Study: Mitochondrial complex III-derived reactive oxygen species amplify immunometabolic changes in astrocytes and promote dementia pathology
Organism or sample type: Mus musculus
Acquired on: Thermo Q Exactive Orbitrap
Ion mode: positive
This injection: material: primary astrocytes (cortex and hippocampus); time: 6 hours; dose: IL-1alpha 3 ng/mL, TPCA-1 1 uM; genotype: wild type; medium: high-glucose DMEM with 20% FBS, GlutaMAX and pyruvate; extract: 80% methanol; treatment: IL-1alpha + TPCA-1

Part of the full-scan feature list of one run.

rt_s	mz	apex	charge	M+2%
7	83.060	2.8e6	-	-
24	81.045	1.5e6	-	-
28	83.060	2.9e6	-	-
28	81.045	1.4e6	-	-
37	81.045	1.4e6	-	-
70	81.045	1.5e6	-	-
76	83.060	2.9e6	-	-
91	83.060	2.6e6	-	-
94	81.045	1.4e6	-	-
102	553.389	1.3e6	1	-
103	564.428	6.2e5	1	-
104	531.407	1.8e7	1	4
104	589.460	3.0e6	1	7
104	680.479	1.0e6	1	13
104	663.452	7.4e5	1	19
104	149.023	7.4e5	1	-
104	721.505	5.3e5	1	19
105	391.283	6.6e6	1	4
105	84.507	5.6e5	-	-
105	190.049	5.6e5	-	-
107	836.613	2.1e6	1	-
107	750.541	1.3e6	1	-
107	794.603	1.1e6	1	-
107	790.535	7.9e5	1	-
107	752.556	7.4e5	-	-
107	830.566	5.6e5	1	-
107	754.536	5.2e5	1	-
108	760.583	1.9e7	1	13
108	808.583	1.2e7	1	-
108	782.567	1.2e7	1	26
108	810.598	8.8e6	1	19
108	732.552	8.7e6	1	-
108	83.060	6.0e6	-	-
108	806.567	4.4e6	1	-
108	758.568	4.3e6	1	-
108	786.599	4.0e6	1	-
108	834.598	2.3e6	1	-
108	780.552	1.9e6	1	-
108	730.537	1.7e6	1	-
108	768.551	1.6e6	1	18
108	832.583	1.5e6	1	-
108	766.572	9.6e5	1	-
108	724.526	8.3e5	1	18
108	794.566	8.1e5	1	-
108	792.551	8.0e5	1	-
108	756.551	7.3e5	1	-
108	792.588	7.3e5	1	-
108	796.581	6.6e5	1	29
108	704.522	6.2e5	1	-
108	768.587	6.1e5	1	22
108	804.551	6.0e5	1	-
108	774.542	5.7e5	1	-
108	748.525	5.2e5	1	-
108	89.841	5.0e5	-	-
108	86.951	4.9e5	-	-
109	706.537	1.8e6	1	14
109	766.536	1.3e6	1	-
109	746.567	1.0e6	1	22
109	84.508	8.1e5	-	-
109	764.521	7.3e5	1	-
109	74.096	7.0e5	-	-
109	718.536	5.6e5	1	-
109	774.598	4.4e5	1	12
110	734.567	5.0e6	1	10
110	836.544	5.6e5	1	-
110	740.521	5.2e5	1	-
110	720.552	5.2e5	1	14
110	904.588	4.9e5	1	18
113	701.558	6.0e5	-	-
113	432.237	5.4e5	1	-
113	415.211	4.5e5	1	-
114	703.573	2.8e6	1	13
115	341.195	1.0e6	1	-
115	397.258	7.4e5	1	-
115	285.133	5.4e5	1	-
116	414.284	2.6e6	1	-
116	731.605	6.8e5	1	-
116	267.122	6.5e5	1	-
127	251.185	4.7e5	1	-
128	83.060	5.9e6	-	-
128	426.357	1.6e6	1	-
131	522.355	3.9e6	1	-
131	524.370	3.6e6	1	6
131	546.354	6.1e5	1	-
132	520.337	6.2e5	1	-
132	476.306	5.8e5	1	-
133	400.341	1.6e6	1	4
133	544.339	1.5e6	1	-
133	480.344	5.2e5	-	-
133	432.280	4.9e5	1	-
133	332.330	4.4e5	1	-
134	398.326	8.5e5	1	-
135	518.321	5.9e5	1	-
137	83.060	5.7e6	-	-
137	388.253	4.9e5	1	-
138	496.339	8.4e6	1	5
138	494.323	1.2e6	1	-
138	502.292	4.6e5	1	-
140	372.310	4.9e5	1	-
144	81.045	1.5e6	-	-
158	114.091	1.4e6	-	-
160	83.060	4.8e6	-	-
160	195.122	9.7e5	1	-
171	83.060	4.4e6	-	-
174	244.190	9.5e5	1	-
174	226.180	6.1e5	1	-
175	151.096	8.0e5	1	-
181	79.021	1.2e6	-	-
182	98.071	4.7e5	-	-
185	79.021	2.1e7	-	-
185	81.017	1.1e6	-	-
190	80.020	8.2e5	-	-
192	98.071	5.8e5	-	-
194	79.024	7.8e5	-	-
194	202.038	5.2e5	1	-
195	114.091	1.2e6	-	-
196	79.021	1.1e8	1	6
196	80.024	2.7e6	1	5
196	157.035	1.3e6	-	-
196	80.020	9.9e5	-	-
197	120.048	5.7e6	1	5
201	79.021	1.1e8	-	-
204	79.019	6.0e5	-	-
205	123.055	2.2e7	1	-
205	81.017	4.6e6	-	-
206	114.091	1.1e6	-	-
208	144.982	5.3e5	-	-
221	124.087	7.5e5	-	-
224	79.021	2.1e7	-	-
230	83.060	3.5e6	-	-
234	83.060	3.6e6	-	-
239	170.081	5.7e6	-	-
241	81.045	1.5e6	-	-
241	152.070	6.3e5	-	-
245	83.060	4.0e6	-	-
246	152.070	1.1e6	-	-
250	134.060	4.4e5	1	-
251	170.081	1.6e7	1	1
251	83.060	4.3e6	-	-
251	152.070	1.4e6	1	-
255	81.045	1.5e6	-	-
257	83.060	4.3e6	-	-
258	79.021	6.6e6	-	-
264	83.060	3.7e6	-	-
266	81.045	1.5e6	-	-
268	124.087	8.3e5	-	-
271	246.169	1.9e6	1	1
271	355.063	1.8e6	1	4
284	247.166	7.3e5	-	-
285	130.159	3.8e6	1	-
289	79.021	3.1e6	-	-
292	167.048	4.6e5	-	-
297	98.071	5.5e5	-	-
301	165.051	3.8e6	-	-
301	81.045	1.4e6	-	-
311	83.060	3.6e6	-	-
311	232.154	3.5e6	1	1
313	83.060	3.5e6	-	-
329	79.021	1.7e6	-	-
329	200.103	4.4e5	1	-
340	210.133	1.4e6	1	-
344	114.066	3.5e7	1	-
344	227.125	2.9e6	1	-
344	136.048	1.7e6	1	-
344	115.069	1.7e6	1	-
344	172.119	1.5e6	1	-
344	123.055	7.1e5	-	-
354	146.117	1.5e6	1	-
354	247.003	4.8e5	1	15
357	206.027	5.8e5	1	-
358	218.138	7.4e6	1	1
362	158.117	4.5e6	1	1
362	216.170	5.7e5	1	-
369	229.154	4.5e5	1	-
370	189.073	2.7e6	1	1
373	83.060	3.5e6	-	-
379	137.046	4.1e6	1	-
381	159.028	1.3e6	1	-
385	225.083	6.9e5	1	15
385	225.033	4.6e5	1	17
386	184.056	1.1e6	-	-
386	203.062	6.7e5	1	13
390	165.051	6.9e6	-	-
395	144.102	1.3e6	1	-
395	121.084	1.1e6	-	-
397	311.084	4.4e5	1	17
399	81.045	1.4e6	-	-
399	262.164	8.7e5	1	-
401	83.060	5.0e6	-	-
401	144.081	7.2e5	1	-
402	166.086	1.1e8	1	-
402	120.081	2.8e7	1	-
402	207.112	1.9e6	1	-
402	81.045	1.3e6	-	-
402	518.213	1.1e6	1	13
402	118.065	1.0e6	1	7
402	190.086	7.0e5	1	-
402	103.054	6.0e5	1	-
402	149.060	5.1e5	-	-
402	413.155	4.8e5	1	10
402	167.083	4.5e5	-	-
402	540.195	4.4e5	1	16
402	394.160	4.4e5	1	17
404	289.103	1.6e6	1	15
405	166.092	6.1e5	1	63
405	114.066	5.6e5	-	-
405	199.001	4.4e5	-	-
406	210.050	7.4e5	1	-
408	86.096	2.8e6	-	-
408	79.021	1.1e6	-	-
411	133.099	4.3e5	-	-
415	204.123	4.6e7	1	1
415	106.086	1.5e6	1	-
417	86.096	1.2e7	1	-
417	255.118	2.8e6	1	14
417	173.128	2.7e6	1	-
417	326.192	6.9e5	1	17
417	144.982	6.1e5	-	-
418	132.102	1.5e8	1	-
418	133.105	1.1e7	1	-
418	345.186	1.2e6	1	12
418	81.045	1.2e6	-	-
418	416.259	1.1e6	1	12
418	438.242	4.5e5	1	13
419	79.021	9.3e5	-	-
419	130.086	8.8e5	1	11
421	134.027	5.0e5	-	-
423	120.080	1.3e6	-	-
423	118.081	5.4e5	-	-
424	123.055	7.5e5	-	-
425	242.099	2.2e6	1	-
427	118.086	9.2e7	1	-
427	176.139	1.1e7	1	1
427	140.068	1.4e6	1	-
429	220.117	7.7e6	1	1
429	114.091	9.4e5	-	-
429	118.082	6.2e5	-	-
429	118.091	5.7e5	1	67
430	137.045	6.2e5	-	-
433	315.165	8.6e5	1	-
434	291.069	6.6e5	1	-
435	83.060	3.8e6	-	-
436	132.106	7.9e5	-	-
436	326.192	6.5e5	1	14
438	198.087	7.8e6	1	1
438	248.149	1.6e6	1	-
438	416.260	1.1e6	1	15
438	132.096	8.9e5	-	-
438	134.106	6.2e5	1	-
438	104.070	5.0e5	-	-
439	86.096	1.4e7	1	-
439	133.105	9.8e6	1	-
439	132.107	1.0e6	-	-
439	345.186	1.0e6	1	15
439	438.242	5.0e5	-	-
443	277.100	8.2e5	-	-
444	162.076	1.1e6	1	-
444	123.055	7.4e5	-	-
446	171.076	5.1e5	1	-
449	205.055	8.8e5	1	14
454	83.060	3.9e6	-	-
460	287.087	4.8e5	1	15
461	205.097	1.2e7	1	1
461	188.070	5.6e6	1	1
461	83.060	4.3e6	-	-
464	150.058	3.0e7	1	5
464	133.032	4.2e6	1	4
464	104.053	1.0e6	1	4
464	254.030	5.8e5	-	-
465	151.061	1.6e6	1	5
465	204.134	1.4e6	1	-
465	232.048	1.2e6	1	14
467	141.066	5.4e5	1	-
470	83.060	3.7e6	-	-
474	183.061	8.4e5	-	-
479	203.139	5.3e5	1	-
480	236.038	9.7e5	1	14
480	104.070	9.3e5	1	-
483	148.097	5.5e5	1	-
485	165.051	1.2e7	-	-
489	72.081	1.3e6	-	-
493	116.071	4.6e6	-	-
495	72.081	3.6e6	1	-
495	263.085	1.0e6	1	15
496	118.086	7.1e7	1	-
496	241.103	2.5e6	1	13
496	159.113	6.8e5	1	-
496	317.155	6.6e5	1	12
496	374.213	4.4e5	1	12
498	119.089	4.3e6	1	-
499	118.090	5.5e5	1	59
500	170.092	4.1e6	1	1
500	83.060	3.4e6	-	-
503	116.071	3.1e7	1	-
503	117.074	1.7e6	1	-
503	124.087	6.4e5	-	-
504	165.051	1.4e7	1	1
504	239.087	6.9e5	1	13
508	104.107	4.1e6	-	-
509	207.078	6.5e5	-	-
509	124.024	6.1e5	-	-
511	167.048	2.0e6	-	-
513	208.075	9.1e5	1	-
514	104.107	1.8e7	-	-
515	165.051	1.4e7	-	-
515	206.077	6.3e6	-	-
515	229.154	4.7e5	1	-
515	223.041	4.4e5	1	24
516	225.072	1.7e6	-	-
518	206.027	7.2e5	-	-
523	123.055	7.6e5	-	-
527	83.060	3.9e6	-	-
528	162.112	2.6e7	1	1
528	160.133	2.5e6	1	-
528	136.075	1.6e6	-	-
529	146.117	3.1e6	1	7
529	285.042	4.7e5	1	16
534	104.107	1.5e8	1	-
534	166.054	5.5e5	-	-
535	105.110	8.4e6	1	-
535	243.183	4.6e5	1	37
536	182.081	3.2e7	1	-
536	384.113	1.1e6	1	-
536	104.103	9.6e5	-	-
536	305.097	8.5e5	1	15
536	123.044	8.0e5	-	-
536	184.045	5.0e5	1	15
536	119.049	4.9e5	1	-
538	165.054	3.3e6	1	-
538	105.104	5.0e5	-	-
539	104.107	1.5e8	-	-
539	136.075	3.1e6	1	-
540	263.061	3.5e6	-	-
540	304.087	4.6e5	1	12
541	165.051	1.2e7	-	-
541	265.111	4.4e6	1	4
541	122.071	6.4e5	1	-
541	95.060	4.7e5	-	-
544	264.062	4.4e5	-	-
545	139.050	8.1e5	1	-
546	83.060	4.0e6	-	-
550	170.092	2.7e6	1	-
556	118.086	8.1e6	1	-
556	175.108	1.3e6	1	-
563	205.068	1.9e6	-	-
563	265.076	1.1e6	1	14
564	83.060	2.5e6	-	-
567	83.060	3.2e6	-	-
567	130.086	1.3e6	1	-
575	104.070	1.8e6	1	-
580	263.061	4.3e6	1	13
580	234.077	1.1e6	1	5
580	203.052	8.2e5	1	-
580	199.001	4.5e5	-	-
581	105.042	8.8e5	1	-
581	304.087	5.0e5	1	14
586	230.575	1.4e6	2	-
587	280.091	4.8e7	1	1
587	221.018	4.8e5	-	-
588	397.645	8.4e6	2	-
589	83.060	6.8e6	-	-
589	258.098	1.2e6	-	-
592	258.110	2.7e8	1	1
592	526.197	2.3e7	2	-
592	537.194	1.1e7	1	-
592	132.065	9.3e6	1	-
592	515.212	7.5e6	1	4
592	269.094	5.8e6	2	-
592	654.748	4.1e6	2	-
592	794.296	1.4e6	1	-
592	184.073	1.3e6	1	-
592	340.100	1.2e6	-	-
592	553.167	6.0e5	-	-
592	665.745	4.8e5	2	-
592	783.298	4.7e5	1	-
593	389.179	3.1e6	1	3
593	259.107	9.5e5	-	-
593	270.092	7.9e5	-	-
594	83.060	5.4e6	-	-
594	104.107	1.9e6	-	-
597	90.055	4.4e6	-	-
597	463.180	1.8e6	2	-
597	247.128	5.6e5	1	-
598	133.074	2.1e6	1	-
598	411.161	9.0e5	1	-
598	334.629	7.8e5	2	-
599	132.077	1.9e8	1	-
599	133.080	8.2e6	1	-
599	296.065	3.7e6	-	-
599	154.058	2.3e6	1	-
599	263.145	1.7e6	1	-
599	200.072	1.2e6	2	-
599	168.076	8.9e5	1	-
599	136.048	6.9e5	-	-
599	399.137	6.1e5	1	-
600	121.069	2.2e6	1	-
600	110.071	1.6e6	-	-
600	114.066	5.3e5	-	-
600	435.148	4.7e5	1	-
601	129.066	4.4e6	1	-
